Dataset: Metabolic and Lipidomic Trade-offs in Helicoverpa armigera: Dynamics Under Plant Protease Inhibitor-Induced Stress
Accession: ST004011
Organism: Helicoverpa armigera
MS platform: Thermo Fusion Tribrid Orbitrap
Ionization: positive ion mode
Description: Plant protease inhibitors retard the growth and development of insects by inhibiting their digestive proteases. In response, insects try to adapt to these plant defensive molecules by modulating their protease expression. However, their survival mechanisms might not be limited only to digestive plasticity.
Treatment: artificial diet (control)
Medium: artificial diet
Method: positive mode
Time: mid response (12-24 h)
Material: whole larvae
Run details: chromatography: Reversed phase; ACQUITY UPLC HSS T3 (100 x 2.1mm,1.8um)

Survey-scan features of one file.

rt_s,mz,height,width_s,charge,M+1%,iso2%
219,1069.714,1.3e5,9,-,-,-
219,368.350,1.3e5,16,-,-,-
219,786.474,1.2e5,18,2,78,-
219,1081.140,1.2e5,11,-,-,-
219,1032.650,1.2e5,9,-,-,-
219,333.167,1.2e5,16,-,-,-
219,850.516,1.0e5,25,1,42,-
219,815.502,9.8e4,16,-,-,-
219,319.188,9.1e4,14,-,-,-
219,259.204,6.1e4,25,-,-,-
219,456.287,5.1e4,22,-,-,-
221,991.548,5.4e5,14,1,81,30
221,251.045,5.1e4,9,-,-,-
223,570.349,4.5e5,13,1,28,15
223,640.392,3.8e5,34,1,50,-
223,826.518,1.4e5,38,1,39,-
223,1054.629,1.3e5,13,-,-,-
223,401.379,1.1e5,21,-,-,-
223,602.293,1.0e5,29,-,-,-
223,660.243,9.9e4,33,-,-,-
223,1004.571,9.5e4,25,-,-,-
223,506.324,9.2e4,25,-,-,-
223,485.260,8.6e4,22,-,-,-
223,1029.116,8.4e4,11,-,-,-
223,485.270,8.1e4,16,-,-,-
223,280.653,4.7e4,12,-,-,-
224,354.334,2.6e5,25,1,26,-
224,330.298,1.7e5,16,-,-,-
224,424.360,1.6e5,32,-,-,-
224,504.295,7.2e4,22,-,-,-
224,285.240,4.7e4,14,-,-,-
226,516.329,3.3e5,36,1,41,-
226,690.453,1.7e5,12,1,33,-
226,592.257,1.6e5,36,-,-,-
226,748.296,9.2e4,41,1,47,-
226,543.339,8.6e4,36,-,-,-
226,311.292,8.2e4,18,-,-,-
226,539.368,7.0e4,11,-,-,-
226,507.246,6.4e4,11,-,-,-
226,335.183,6.3e4,16,-,-,-
226,522.280,4.6e4,7,-,-,-
226,564.257,4.5e4,7,-,-,-
228,842.583,6.7e5,12,1,48,-
228,864.566,1.5e5,11,1,62,-
228,830.583,7.9e4,11,1,36,-
228,506.417,6.2e4,13,-,-,-
230,532.334,6.4e5,13,1,36,-
230,346.269,2.2e5,16,1,30,-
230,695.409,1.3e5,14,1,50,-
230,1016.614,1.1e5,12,1,67,-
230,363.308,8.7e4,13,1,31,-
230,816.568,6.3e4,7,-,-,-
232,343.220,1.4e5,16,-,-,-
232,380.335,6.7e4,33,-,-,-
232,548.307,5.6e4,9,-,-,-
232,582.228,4.8e4,16,-,-,-
232,321.324,4.3e4,20,-,-,-
233,411.207,7.3e4,18,-,-,-
233,412.423,6.4e4,29,1,30,-
235,452.370,1.7e5,18,1,33,-
235,531.331,1.4e5,49,-,-,-
235,372.345,1.2e5,38,-,-,-
235,432.402,7.4e4,15,1,30,-
235,674.435,7.2e4,34,1,39,-
237,480.334,6.0e5,13,1,34,7
237,336.309,4.8e4,27,-,-,-
241,368.386,1.1e5,15,1,26,-
243,414.355,7.1e5,16,1,28,3
243,526.407,6.1e5,14,1,32,6
243,541.331,2.3e5,13,1,22,-
243,658.506,1.9e5,36,-,-,-
243,536.376,1.5e5,15,1,36,-
243,522.376,1.3e5,11,-,-,-
243,526.243,8.6e4,41,-,-,-
243,275.256,7.6e4,14,-,-,-
243,357.298,7.4e4,14,-,-,-
243,554.401,7.1e4,16,1,35,-
243,370.402,6.4e4,11,-,-,-
243,398.371,6.0e4,16,-,-,-
243,399.319,5.2e4,25,-,-,-
243,559.357,5.1e4,13,-,-,-
243,501.339,4.5e4,11,-,-,-
243,507.290,4.5e4,20,-,-,-
244,376.316,3.4e5,20,1,24,-
244,614.480,2.3e5,27,1,36,10
244,860.596,7.2e4,11,1,64,21
244,392.290,6.0e4,14,-,-,-
244,399.392,5.1e4,20,-,-,-
246,336.324,3.2e5,22,1,26,-
248,309.201,4.4e4,33,-,-,-
250,570.454,2.8e5,27,1,30,-
253,578.475,7.3e4,14,1,38,-
253,446.417,5.5e4,11,1,33,-
255,532.351,6.3e5,79,1,31,5
255,526.428,3.3e5,20,1,34,5
255,392.311,7.6e4,23,-,-,-
255,461.284,6.8e4,33,1,21,-
255,505.253,5.4e4,14,-,-,-
255,560.868,4.3e4,36,-,-,-
257,374.300,3.2e5,18,1,24,-
257,536.367,2.0e5,16,1,31,-
257,383.313,8.2e4,22,1,18,-
259,352.319,8.0e5,16,1,24,2
259,468.306,6.7e4,16,-,-,-
259,638.459,4.9e4,14,1,48,-
259,510.397,4.7e4,13,-,-,-
261,482.402,3.5e5,18,1,29,-
261,337.271,2.5e5,25,1,19,-
261,424.373,2.3e5,11,1,26,-
261,464.311,8.7e4,20,-,-,-
261,575.208,7.0e4,22,-,-,-
261,506.328,6.3e4,14,-,-,-
261,793.509,6.0e4,11,1,63,-
261,734.569,4.5e4,11,-,-,-
262,380.347,7.3e5,11,1,23,3
262,393.238,3.6e5,27,1,23,11
262,355.282,3.6e5,27,1,19,-
262,263.235,2.8e5,27,1,21,-
262,439.234,2.0e5,22,1,25,-
262,507.221,1.8e5,14,1,23,-
262,731.539,9.5e4,18,-,-,-
262,732.543,9.3e4,41,-,-,-
262,303.266,8.3e4,16,-,-,-
262,417.259,7.6e4,13,-,-,-
262,423.257,4.4e4,14,-,-,-
262,661.125,4.2e4,13,-,-,-
262,502.371,4.2e4,11,-,-,-
264,359.355,7.6e4,13,-,-,-
264,321.277,7.5e4,14,-,-,-
264,864.627,6.8e4,23,-,-,-
264,383.328,5.3e4,18,-,-,-
264,466.371,4.6e4,14,-,-,-
264,692.446,4.3e4,9,-,-,-
266,358.355,3.5e5,11,1,26,-
266,344.314,2.2e5,18,1,17,-
266,495.341,1.9e5,14,1,18,-
266,455.349,9.8e4,14,1,36,-
266,358.345,6.4e4,16,-,-,-
266,483.341,6.3e4,14,1,41,-
266,490.386,5.9e4,16,1,37,-
266,298.272,5.7e4,14,-,-,-
266,401.338,5.1e4,16,-,-,-
266,518.417,4.3e4,13,-,-,-
268,408.290,4.4e5,14,1,27,-
268,437.339,1.4e5,13,1,37,-
268,366.295,1.0e5,16,-,-,-
268,414.391,7.0e4,16,1,23,-
268,358.386,5.9e4,16,-,-,-
268,358.341,4.8e4,14,-,-,-
270,438.376,3.1e5,18,1,24,24
270,498.412,1.5e5,13,1,27,-
271,623.345,1.2e5,20,1,32,-
271,599.376,6.2e4,13,-,-,-
273,394.350,1.5e5,16,1,21,-
273,358.382,1.3e5,20,-,-,-
273,377.324,8.4e4,18,1,27,-
273,767.409,7.0e4,18,1,54,-
275,751.435,3.5e5,14,1,48,13
275,861.544,1.4e5,32,1,66,-
275,287.220,9.0e4,132,-,-,-
277,746.479,4.3e5,14,1,43,11
277,372.308,1.4e5,16,-,-,-
277,511.314,5.5e4,16,-,-,-
279,481.362,4.5e5,13,1,34,8
279,423.359,2.5e5,13,1,40,-
279,445.251,1.8e5,13,1,25,-
279,441.370,9.7e4,13,1,32,-
279,504.438,6.7e4,13,-,-,-
279,405.349,5.3e4,11,-,-,-
279,476.407,5.3e4,13,-,-,-
280,333.238,6.9e5,18,1,20,-
280,261.219,2.6e5,13,1,17,-
280,427.300,2.6e5,11,1,22,-
280,356.314,2.4e5,14,1,21,-
280,328.282,2.2e5,14,1,20,-
280,846.544,1.7e5,22,1,44,-
280,425.296,1.3e5,11,1,23,-
280,328.355,1.3e5,16,1,26,-
280,510.279,1.1e5,38,1,24,-
280,688.517,8.0e4,151,-,-,-
280,312.360,6.7e4,16,-,-,-
280,243.209,5.9e4,14,-,-,-
280,868.526,5.3e4,11,1,42,-
280,645.430,4.7e4,18,-,-,-
282,349.212,1.1e5,16,1,26,-
282,852.532,9.7e4,14,-,-,-
282,575.256,8.2e4,11,-,-,-
284,300.288,5.4e5,13,1,19,-
284,655.417,1.4e5,13,1,51,-
284,677.398,1.4e5,13,1,44,-
284,322.269,6.5e4,11,-,-,-
284,377.348,5.1e4,13,-,-,-
286,355.366,2.8e5,16,1,23,-
286,594.360,1.7e5,14,1,29,-
288,353.206,6.8e5,13,1,21,8
288,332.277,6.5e5,14,1,18,-
288,301.235,5.3e5,14,1,19,-
288,241.178,4.9e5,14,1,14,-
288,651.477,1.9e5,11,1,44,-
288,346.293,1.4e5,13,1,23,-
